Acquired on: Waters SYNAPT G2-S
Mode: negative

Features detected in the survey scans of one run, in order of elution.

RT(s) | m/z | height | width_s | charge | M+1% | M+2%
240 | 503.121 | 4.0e3 | 5 | 1 | 25 | -
240 | 347.172 | 1.7e3 | 7 | 1 | 27 | -
240 | 418.209 | 1.3e3 | 3 | - | - | -
240 | 547.147 | 9.7e2 | 4 | - | - | -
240 | 270.135 | 7.7e2 | 6 | - | - | -
240 | 457.116 | 7.4e2 | 4 | - | - | -
240 | 349.187 | 7.0e2 | 4 | - | - | -
240 | 441.177 | 2.9e2 | 6 | - | - | -
241 | 256.155 | 3.3e3 | 5 | - | - | -
241 | 475.088 | 1.2e3 | 5 | - | - | -
241 | 417.214 | 6.7e2 | 17 | - | - | -
241 | 297.099 | 5.1e2 | 5 | - | - | -
241 | 259.028 | 4.5e2 | 25 | - | - | -
241 | 573.060 | 3.2e2 | 6 | - | - | -
241 | 343.140 | 3.0e2 | 9 | - | - | -
242 | 276.088 | 1.5e3 | 5 | - | - | -
242 | 240.123 | 6.7e2 | 5 | - | - | -
242 | 215.129 | 6.3e2 | 4 | - | - | -
242 | 266.141 | 5.9e2 | 7 | - | - | -
242 | 497.081 | 5.1e2 | 8 | 1 | 50 | -
242 | 316.122 | 3.7e2 | 13 | - | - | -
242 | 419.229 | 3.0e2 | 6 | - | - | -
244 | 447.130 | 4.6e3 | 6 | 1 | 27 | -
244 | 465.198 | 4.3e3 | 5 | - | - | -
244 | 373.151 | 1.8e3 | 5 | - | - | -
244 | 167.071 | 1.1e3 | 5 | - | - | -
244 | 577.158 | 1.1e3 | 4 | - | - | -
244 | 287.186 | 1.0e3 | 4 | - | - | -
244 | 337.976 | 7.4e2 | 5 | - | - | -
244 | 413.151 | 7.4e2 | 6 | - | - | -
244 | 567.080 | 5.3e2 | 5 | - | - | -
244 | 400.200 | 5.1e2 | 4 | - | - | -
244 | 260.874 | 3.8e2 | 6 | - | - | -
244 | 497.075 | 3.3e2 | 19 | - | - | -
244 | 404.176 | 3.1e2 | 9 | - | - | -
245 | 170.082 | 4.1e3 | 5 | - | - | -
245 | 307.047 | 2.8e3 | 6 | - | - | -
245 | 169.087 | 2.6e3 | 7 | - | - | -
245 | 323.012 | 2.4e3 | 6 | - | - | -
245 | 513.072 | 2.0e3 | 130 | 1 | 31 | -
245 | 461.109 | 1.5e3 | 6 | - | - | -
245 | 329.029 | 9.3e2 | 8 | - | - | -
245 | 271.051 | 8.6e2 | 10 | - | - | -
245 | 123.081 | 8.3e2 | 6 | - | - | -
245 | 225.053 | 8.2e2 | 7 | - | - | -
245 | 344.994 | 6.6e2 | 6 | - | - | -
245 | 401.037 | 6.0e2 | 14 | - | - | -
245 | 319.139 | 5.8e2 | 6 | - | - | -
245 | 420.981 | 5.0e2 | 6 | - | - | -
245 | 255.161 | 4.8e2 | 13 | - | - | -
245 | 287.022 | 4.3e2 | 6 | - | - | -
245 | 265.003 | 3.1e2 | 5 | - | - | -
246 | 461.074 | 5.0e3 | 5 | 1 | 18 | -
246 | 321.156 | 2.3e3 | 6 | - | - | -
246 | 357.074 | 1.7e3 | 4 | - | - | -
246 | 346.133 | 1.7e3 | 18 | - | - | -
246 | 353.034 | 1.6e3 | 21 | 1 | 27 | -
246 | 113.024 | 1.6e3 | 5 | - | - | -
246 | 175.025 | 1.4e3 | 5 | - | - | -
246 | 165.091 | 7.9e2 | 4 | - | - | -
246 | 143.107 | 7.9e2 | 7 | - | - | -
246 | 215.002 | 6.8e2 | 38 | - | - | -
246 | 427.197 | 5.9e2 | 16 | - | - | -
246 | 363.108 | 4.9e2 | 5 | - | - | -
246 | 409.113 | 4.1e2 | 4 | - | - | -
246 | 123.117 | 3.6e2 | 4 | - | - | -
246 | 213.113 | 3.5e2 | 15 | - | - | -
246 | 345.151 | 3.5e2 | 8 | - | - | -
247 | 242.140 | 2.8e3 | 5 | - | - | -
247 | 401.182 | 2.4e3 | 5 | - | - | -
247 | 185.118 | 1.6e3 | 8 | - | - | -
247 | 425.183 | 7.3e2 | 4 | - | - | -
247 | 477.047 | 7.1e2 | 5 | - | - | -
247 | 581.025 | 5.5e2 | 6 | - | - | -
247 | 323.078 | 5.1e2 | 4 | - | - | -
247 | 605.112 | 5.1e2 | 5 | - | - | -
247 | 463.125 | 4.7e2 | 6 | - | - | -
247 | 259.155 | 4.3e2 | 5 | - | - | -
247 | 551.272 | 4.1e2 | 4 | - | - | -
248 | 311.114 | 1.9e3 | 4 | - | - | -
248 | 347.135 | 1.5e3 | 5 | - | - | -
248 | 583.135 | 1.2e3 | 4 | - | - | -
248 | 477.103 | 6.6e2 | 9 | - | - | -
248 | 507.149 | 6.4e2 | 5 | - | - | -
248 | 361.151 | 5.0e2 | 13 | - | - | -
248 | 621.085 | 3.3e2 | 4 | - | - | -
249 | 418.208 | 1.8e3 | 5 | - | - | -
249 | 184.097 | 1.3e3 | 5 | - | - | -
249 | 228.123 | 8.9e2 | 10 | - | - | -
249 | 399.167 | 6.4e2 | 7 | - | - | -
249 | 332.117 | 5.8e2 | 19 | - | - | -
249 | 271.155 | 5.5e2 | 16 | - | - | -
249 | 207.012 | 3.2e2 | 19 | - | - | -
250 | 154.022 | 1.7e3 | 36 | - | - | -
250 | 383.171 | 9.8e2 | 4 | - | - | -
250 | 196.098 | 8.9e2 | 6 | - | - | -
250 | 193.035 | 7.0e2 | 5 | - | - | -
250 | 186.113 | 6.4e2 | 4 | - | - | -
250 | 449.109 | 6.1e2 | 5 | - | - | -
250 | 429.213 | 5.9e2 | 9 | - | - | -
250 | 547.078 | 3.1e2 | 5 | - | - | -
250 | 241.108 | 3.1e2 | 9 | - | - | -
251 | 305.124 | 1.3e3 | 6 | - | - | -
251 | 239.128 | 1.1e3 | 6 | - | - | -
251 | 297.098 | 1.1e3 | 4 | - | - | -
251 | 375.166 | 5.7e2 | 13 | - | - | -
252 | 266.103 | 1.7e3 | 5 | - | - | -
252 | 219.139 | 1.2e3 | 5 | - | - | -
252 | 350.999 | 1.1e3 | 24 | - | - | -
252 | 199.097 | 6.9e2 | 7 | - | - | -
252 | 405.214 | 5.5e2 | 5 | - | - | -
252 | 281.103 | 5.4e2 | 10 | - | - | -
252 | 425.075 | 4.6e2 | 4 | - | - | -
252 | 429.176 | 3.8e2 | 25 | - | - | -
252 | 491.083 | 3.5e2 | 6 | - | - | -
252 | 289.002 | 3.2e2 | 22 | - | - | -
252 | 526.038 | 2.9e2 | 19 | - | - | -
253 | 263.128 | 2.8e3 | 5 | - | - | -
253 | 587.109 | 1.9e3 | 5 | - | - | -
253 | 201.113 | 7.4e2 | 6 | - | - | -
253 | 289.129 | 5.4e2 | 7 | - | - | -
253 | 232.883 | 3.2e2 | 9 | - | - | -
255 | 214.108 | 2.9e3 | 5 | - | - | -
255 | 173.081 | 1.3e3 | 5 | - | - | -
255 | 334.058 | 1.2e3 | 5 | - | - | -
255 | 377.181 | 1.2e3 | 6 | - | - | -
255 | 449.203 | 5.1e2 | 7 | - | - | -
255 | 352.824 | 4.5e2 | 20 | - | - | -
255 | 481.135 | 4.0e2 | 9 | - | - | -
255 | 314.060 | 3.7e2 | 10 | - | - | -
256 | 371.171 | 1.8e3 | 6 | - | - | -
256 | 137.024 | 1.5e3 | 7 | - | - | -
256 | 251.129 | 9.7e2 | 6 | - | - | -
256 | 236.083 | 8.4e2 | 7 | - | - | -
256 | 607.128 | 4.5e2 | 25 | - | - | -
256 | 393.159 | 3.1e2 | 6 | - | - | -
256 | 265.145 | 2.9e2 | 12 | - | - | -
257 | 389.146 | 3.4e3 | 5 | 1 | 18 | 15
257 | 243.123 | 8.1e2 | 8 | - | - | -
257 | 314.032 | 3.3e2 | 5 | - | - | -
258 | 194.081 | 3.1e3 | 4 | - | - | -
258 | 184.097 | 1.1e3 | 7 | - | - | -
258 | 399.131 | 6.5e2 | 8 | - | - | -
258 | 359.170 | 6.3e2 | 6 | - | - | -
258 | 278.104 | 5.6e2 | 4 | - | - | -
258 | 391.198 | 4.1e2 | 7 | - | - | -
258 | 473.107 | 3.9e2 | 4 | - | - | -
258 | 487.114 | 3.9e2 | 16 | - | - | -
258 | 254.103 | 3.4e2 | 4 | - | - | -
258 | 607.134 | 3.3e2 | 17 | 1 | 56 | -
258 | 448.219 | 3.1e2 | 4 | - | - | -
259 | 903.293 | 2.7e3 | 4 | 1 | 48 | -
259 | 311.056 | 2.3e3 | 5 | - | - | -
259 | 268.037 | 1.1e3 | 5 | - | - | -
259 | 268.155 | 1.0e3 | 4 | - | - | -
259 | 593.060 | 6.5e2 | 4 | - | - | -
259 | 379.013 | 6.5e2 | 26 | 1 | 31 | -
259 | 347.171 | 5.5e2 | 5 | - | - | -
259 | 637.052 | 4.0e2 | 5 | - | - | -
259 | 311.151 | 3.4e2 | 10 | - | - | -
260 | 771.382 | 5.1e3 | 4 | 1 | 45 | -
260 | 361.151 | 3.2e3 | 4 | 1 | 23 | -
260 | 171.102 | 2.3e3 | 4 | - | - | -
260 | 453.174 | 2.3e3 | 5 | 1 | 20 | -
260 | 483.155 | 2.0e3 | 4 | 1 | 26 | -
260 | 135.008 | 1.5e3 | 89 | 1 | 15 | -
260 | 254.139 | 1.3e3 | 8 | - | - | -
260 | 521.111 | 7.9e2 | 4 | - | - | -
260 | 359.172 | 7.5e2 | 5 | - | - | -
260 | 556.114 | 7.2e2 | 16 | 1 | 32 | -
260 | 625.087 | 5.6e2 | 5 | - | - | -
260 | 567.108 | 4.9e2 | 5 | - | - | -
260 | 387.170 | 4.4e2 | 5 | - | - | -
260 | 794.368 | 4.4e2 | 3 | - | - | -
260 | 315.183 | 4.4e2 | 8 | - | - | -
260 | 191.020 | 3.7e2 | 19 | - | - | -
261 | 153.091 | 7.0e2 | 6 | - | - | -
261 | 431.194 | 7.0e2 | 5 | 1 | 24 | -
261 | 345.155 | 6.9e2 | 9 | 1 | 22 | -
261 | 531.082 | 5.4e2 | 6 | - | - | -
262 | 522.202 | 1.0e3 | 11 | 1 | 39 | -
262 | 243.081 | 9.2e2 | 4 | - | - | -
262 | 339.203 | 3.1e2 | 4 | - | - | -
262 | 535.054 | 3.0e2 | 19 | - | - | -
263 | 345.119 | 4.5e3 | 5 | - | - | -
263 | 270.134 | 4.3e3 | 6 | 1 | 22 | -
263 | 109.029 | 2.4e3 | 92 | 1 | 11 | -
263 | 277.129 | 1.8e3 | 5 | - | - | -
263 | 284.150 | 1.4e3 | 7 | - | - | -
263 | 309.062 | 1.0e3 | 5 | - | - | -
263 | 193.035 | 7.9e2 | 6 | - | - | -
263 | 465.068 | 5.5e2 | 5 | - | - | -
263 | 390.083 | 3.8e2 | 6 | - | - | -
263 | 227.128 | 3.5e2 | 8 | - | - | -
264 | 385.150 | 3.3e3 | 6 | 1 | 25 | -
264 | 459.094 | 1.3e3 | 6 | 1 | 35 | -
264 | 155.107 | 1.0e3 | 5 | - | - | -
264 | 405.177 | 1.0e3 | 6 | 1 | 18 | -
264 | 199.097 | 9.8e2 | 6 | - | - | -
264 | 347.135 | 8.7e2 | 6 | - | - | -
